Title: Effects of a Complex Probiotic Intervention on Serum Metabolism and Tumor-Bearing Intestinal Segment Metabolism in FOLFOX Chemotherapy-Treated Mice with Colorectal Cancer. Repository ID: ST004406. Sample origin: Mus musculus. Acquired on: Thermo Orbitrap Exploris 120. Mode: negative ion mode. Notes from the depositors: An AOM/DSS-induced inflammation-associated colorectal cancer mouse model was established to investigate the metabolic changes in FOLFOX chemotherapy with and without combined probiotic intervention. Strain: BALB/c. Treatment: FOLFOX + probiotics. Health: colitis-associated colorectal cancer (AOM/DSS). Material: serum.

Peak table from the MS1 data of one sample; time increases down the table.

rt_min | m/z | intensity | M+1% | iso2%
4.61 | 178.983 | 3.6e4 | - | -
4.61 | 299.005 | 3.4e4 | - | -
4.61 | 360.952 | 3.4e4 | - | -
4.61 | 236.987 | 3.2e4 | - | -
4.61 | 846.378 | 3.0e4 | 99 | -
4.61 | 967.466 | 3.0e4 | - | -
4.61 | 373.042 | 2.9e4 | - | -
4.61 | 112.040 | 2.8e4 | - | -
4.61 | 967.911 | 2.8e4 | - | -
4.61 | 305.022 | 2.6e4 | - | -
4.62 | 804.319 | 5.9e5 | 76 | -
4.62 | 535.877 | 6.6e4 | 85 | -
4.62 | 115.040 | 3.2e4 | - | -
4.62 | 244.939 | 3.0e4 | - | -
4.62 | 253.018 | 2.7e4 | - | -
4.62 | 816.314 | 2.5e4 | - | -
4.62 | 134.047 | 2.5e4 | - | -
4.62 | 168.042 | 2.1e4 | - | -
4.64 | 242.079 | 3.2e4 | - | -
4.64 | 274.989 | 2.6e4 | - | -
4.65 | 340.930 | 1.2e5 | - | -
4.65 | 305.000 | 3.8e4 | - | -
4.65 | 341.929 | 2.5e4 | - | -
4.66 | 163.024 | 3.2e4 | - | -
4.66 | 288.970 | 2.1e4 | - | -
4.68 | 101.024 | 4.8e5 | - | -
4.68 | 274.140 | 4.3e4 | - | -
4.68 | 1089.151 | 2.4e4 | - | -
4.69 | 967.577 | 5.0e4 | - | -
4.69 | 1089.027 | 4.2e4 | - | -
4.69 | 87.008 | 4.1e4 | - | -
4.69 | 155.065 | 2.2e4 | - | -
4.69 | 263.952 | 2.0e4 | - | -
4.69 | 967.355 | 2.0e4 | - | -
4.70 | 824.250 | 2.5e4 | 67 | -
4.72 | 368.058 | 2.4e4 | - | -
4.72 | 378.962 | 2.3e4 | - | -
4.73 | 1088.524 | 3.8e4 | - | -
4.73 | 239.016 | 2.4e4 | - | -
4.73 | 1088.401 | 2.3e4 | 132 | -
